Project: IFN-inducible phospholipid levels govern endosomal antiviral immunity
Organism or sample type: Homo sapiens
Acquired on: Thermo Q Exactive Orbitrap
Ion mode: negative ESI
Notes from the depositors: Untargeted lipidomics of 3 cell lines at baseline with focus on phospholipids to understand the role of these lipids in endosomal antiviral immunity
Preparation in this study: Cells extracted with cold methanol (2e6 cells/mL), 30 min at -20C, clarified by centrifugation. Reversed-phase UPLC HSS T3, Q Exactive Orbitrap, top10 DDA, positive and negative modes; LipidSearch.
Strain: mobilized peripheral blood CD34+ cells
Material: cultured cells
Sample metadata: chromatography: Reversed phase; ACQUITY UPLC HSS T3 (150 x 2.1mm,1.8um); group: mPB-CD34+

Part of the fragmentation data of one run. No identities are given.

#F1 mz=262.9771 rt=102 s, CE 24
**TALL [over 20%]** 80.073	148.097	165.991	179.815	186.995	218.986	260.895

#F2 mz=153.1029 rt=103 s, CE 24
**TALL [over 20%]** 59.012	65.997	78.958	80.049	81.045	95.060	96.968	110.024	118.899	119.899	120.896	136.016	153.103
**MEDIUM [5 to 20%]** 54.014	63.934	67.029	76.981	79.949

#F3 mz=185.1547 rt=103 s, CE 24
**TALL [over 20%]** 185.154
**MEDIUM [5 to 20%]** 64.082	112.978	121.051	140.899	141.092	141.128	148.831

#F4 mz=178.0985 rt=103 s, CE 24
**TALL [over 20%]** 59.013	78.958	96.968	178.098
**MEDIUM [5 to 20%]** 89.924	90.932	91.920	92.928	108.923	120.056
**SHORT [up to 5%]** 68.013	71.013	74.043	84.053	90.923	91.930	106.040	106.927	119.096	158.925

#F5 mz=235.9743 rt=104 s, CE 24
**TALL [over 20%]** 59.013
**MEDIUM [5 to 20%]** 191.984
**SHORT [up to 5%]** 207.952	208.950	235.974

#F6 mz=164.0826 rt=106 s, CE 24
**TALL [over 20%]** 90.922	96.968	164.082
**MEDIUM [5 to 20%]** 51.986	59.012	60.983	68.015	78.958	83.024	91.930	105.045	106.040	115.920	118.923	120.055	121.028	121.051	138.055	138.141	142.924	151.952	158.122	158.190	161.894

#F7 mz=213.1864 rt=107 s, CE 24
**TALL [over 20%]** 59.012	78.958	180.859	213.186
**MEDIUM [5 to 20%]** 82.941	168.920	168.989	169.918	179.860	182.860	211.171
**SHORT [up to 5%]** 72.998

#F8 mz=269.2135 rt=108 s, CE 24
**TALL [over 20%]** 59.013	269.213
**MEDIUM [5 to 20%]** 66.069	82.993	113.021	169.200	194.779	198.225	267.236

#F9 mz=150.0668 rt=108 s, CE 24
**TALL [over 20%]** 65.013	65.997	67.029	118.899	131.061	136.015	150.066
**MEDIUM [5 to 20%]** 79.004	92.024	105.045	109.040	133.076

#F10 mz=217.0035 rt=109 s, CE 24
**TALL [over 20%]** 59.013	174.992	217.003
**MEDIUM [5 to 20%]** 78.958	96.968
**SHORT [up to 5%]** 169.036	175.995

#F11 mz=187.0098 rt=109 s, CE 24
**TALL [over 20%]** 59.013	159.014	160.015	185.118	185.155
**MEDIUM [5 to 20%]** 50.071	56.972	84.874	159.893

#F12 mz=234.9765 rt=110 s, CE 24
**TALL [over 20%]** 59.013
**MEDIUM [5 to 20%]** 191.984
**SHORT [up to 5%]** 190.986	207.952	208.950	234.977

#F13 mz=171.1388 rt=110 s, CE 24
**TALL [over 20%]** 127.112	171.139
**MEDIUM [5 to 20%]** 53.022	57.033	59.012	78.958	84.874	89.023	127.076

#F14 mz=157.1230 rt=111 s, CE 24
**TALL [over 20%]** 59.013	115.920	157.123
**MEDIUM [5 to 20%]** 78.958	96.968	99.925	100.933	113.096	113.925	116.928	139.076
**SHORT [up to 5%]** 71.096	97.065	111.081	155.071

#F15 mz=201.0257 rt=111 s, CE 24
**TALL [over 20%]** 59.013	199.170	201.026
**MEDIUM [5 to 20%]** 99.924	116.927	157.035	158.893	159.893	199.135
**SHORT [up to 5%]** 78.958	90.948	155.903

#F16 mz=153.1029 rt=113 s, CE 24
**TALL [over 20%]** 59.012	65.997	67.029	78.958	81.044	95.060	96.969	103.929	118.899	120.896	138.855	151.050	151.087
**MEDIUM [5 to 20%]** 68.072	98.024

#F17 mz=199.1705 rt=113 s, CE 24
**TALL [over 20%]** 59.012	78.958	199.170
**MEDIUM [5 to 20%]** 50.026	61.974	110.079	116.928	154.904	155.902	156.894	196.894

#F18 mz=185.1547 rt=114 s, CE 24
**TALL [over 20%]** 185.154
**MEDIUM [5 to 20%]** 59.013	78.958	84.900	158.071	159.014

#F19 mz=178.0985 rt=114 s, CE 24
**TALL [over 20%]** 59.013	96.968	178.098
**MEDIUM [5 to 20%]** 78.958	89.924	90.922	90.932	91.920	92.928	120.056
**SHORT [up to 5%]** 54.937	65.013	71.012	91.029	91.930	106.927	108.923	118.039

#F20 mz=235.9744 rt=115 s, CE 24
**TALL [over 20%]** 59.013
**MEDIUM [5 to 20%]** 191.984
**SHORT [up to 5%]** 207.952	208.951	235.974

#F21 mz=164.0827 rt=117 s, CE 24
**TALL [over 20%]** 59.012	90.922	96.968	106.040	118.923	138.055	142.924	164.083
**MEDIUM [5 to 20%]** 64.914	78.958	89.919	91.930	115.920	116.920	117.927	117.946	119.962	121.027	151.952	154.806

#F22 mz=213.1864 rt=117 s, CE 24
**TALL [over 20%]** 78.958	180.859	213.186
**MEDIUM [5 to 20%]** 59.012	79.001	136.876	168.920	168.989	169.918	179.860	182.859	211.171
**SHORT [up to 5%]** 50.960

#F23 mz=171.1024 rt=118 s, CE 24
**TALL [over 20%]** 127.112	171.102
**MEDIUM [5 to 20%]** 57.033	60.002	78.958	89.023	127.076	127.900	169.086

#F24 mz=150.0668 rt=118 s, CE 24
**TALL [over 20%]** 65.013	65.997	92.024	118.899	150.066
**MEDIUM [5 to 20%]** 51.021	80.049	92.073	107.011	108.899	109.040	123.055	136.016

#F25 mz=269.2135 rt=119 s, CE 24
**TALL [over 20%]** 59.013	186.939	269.214
**MEDIUM [5 to 20%]** 51.015	105.874

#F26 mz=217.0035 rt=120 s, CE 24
**TALL [over 20%]** 59.013	174.992	217.003
**MEDIUM [5 to 20%]** 78.958	96.968
**SHORT [up to 5%]** 92.076	184.859	198.918	199.852	215.011

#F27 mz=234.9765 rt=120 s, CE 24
**TALL [over 20%]** 59.013
**MEDIUM [5 to 20%]** 191.983
**SHORT [up to 5%]** 207.952	208.950	234.977

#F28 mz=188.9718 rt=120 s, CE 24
**TALL [over 20%]** 59.012	105.044	159.014	160.976	188.971
**MEDIUM [5 to 20%]** 85.028	118.965	161.894	187.097

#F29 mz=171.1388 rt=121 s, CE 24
**TALL [over 20%]** 127.112	171.138
**MEDIUM [5 to 20%]** 51.036	57.033	58.028	59.012	89.023	127.075	144.055	150.142	153.092

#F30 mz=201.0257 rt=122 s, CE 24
**TALL [over 20%]** 59.013	199.170	201.025
**MEDIUM [5 to 20%]** 78.958	116.928	157.035	159.893	199.134
**SHORT [up to 5%]** 61.093	99.924	100.092	122.896	155.902	158.893	198.942

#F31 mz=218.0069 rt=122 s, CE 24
**TALL [over 20%]** 59.013	174.992
**MEDIUM [5 to 20%]** 96.968
**SHORT [up to 5%]** 60.016	78.958	87.923	175.996	199.851	218.007

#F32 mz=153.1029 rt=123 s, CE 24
**TALL [over 20%]** 59.012	65.997	67.029	68.013	81.045	92.074	95.060	106.939	118.899	120.896	151.087	153.103
**MEDIUM [5 to 20%]** 65.039	66.975

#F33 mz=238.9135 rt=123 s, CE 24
**TALL [over 20%]** 59.013
**MEDIUM [5 to 20%]** 60.016	116.928	194.906	209.948	238.913
**SHORT [up to 5%]** 78.958	117.927	142.925	192.985

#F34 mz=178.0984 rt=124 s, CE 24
**TALL [over 20%]** 59.013	96.968	178.098
**MEDIUM [5 to 20%]** 78.958	89.924	90.923	90.932	91.920	92.928	120.056
**SHORT [up to 5%]** 60.016	69.039	71.013	83.024	83.075	91.930	102.933	106.927	121.058	133.977	172.989

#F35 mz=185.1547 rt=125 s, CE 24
**TALL [over 20%]** 185.154
**MEDIUM [5 to 20%]** 52.082	59.012	107.138	109.970	140.820	159.013	183.137

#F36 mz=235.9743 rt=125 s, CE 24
**TALL [over 20%]** 59.013
**MEDIUM [5 to 20%]** 191.984
**SHORT [up to 5%]** 207.952	208.950	209.948	235.974

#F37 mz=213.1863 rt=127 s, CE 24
**TALL [over 20%]** 78.958	168.920	179.859	180.858	213.186
**MEDIUM [5 to 20%]** 59.013	123.875	163.826	168.988	169.918	182.861

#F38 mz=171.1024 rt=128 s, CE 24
**TALL [over 20%]** 171.102
**MEDIUM [5 to 20%]** 59.012	60.928	71.049	89.023	125.096	127.112	153.092	168.989

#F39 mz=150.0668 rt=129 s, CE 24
**TALL [over 20%]** 65.013	65.997	80.049	92.024	106.040	109.039	118.899	136.016	150.066
**MEDIUM [5 to 20%]** 105.045	105.070	105.995	108.044	111.886	116.037

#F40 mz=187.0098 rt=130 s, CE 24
**TALL [over 20%]** 59.012	159.014	185.118	185.154	187.010
**MEDIUM [5 to 20%]** 115.117	125.096	141.127	143.898	159.893
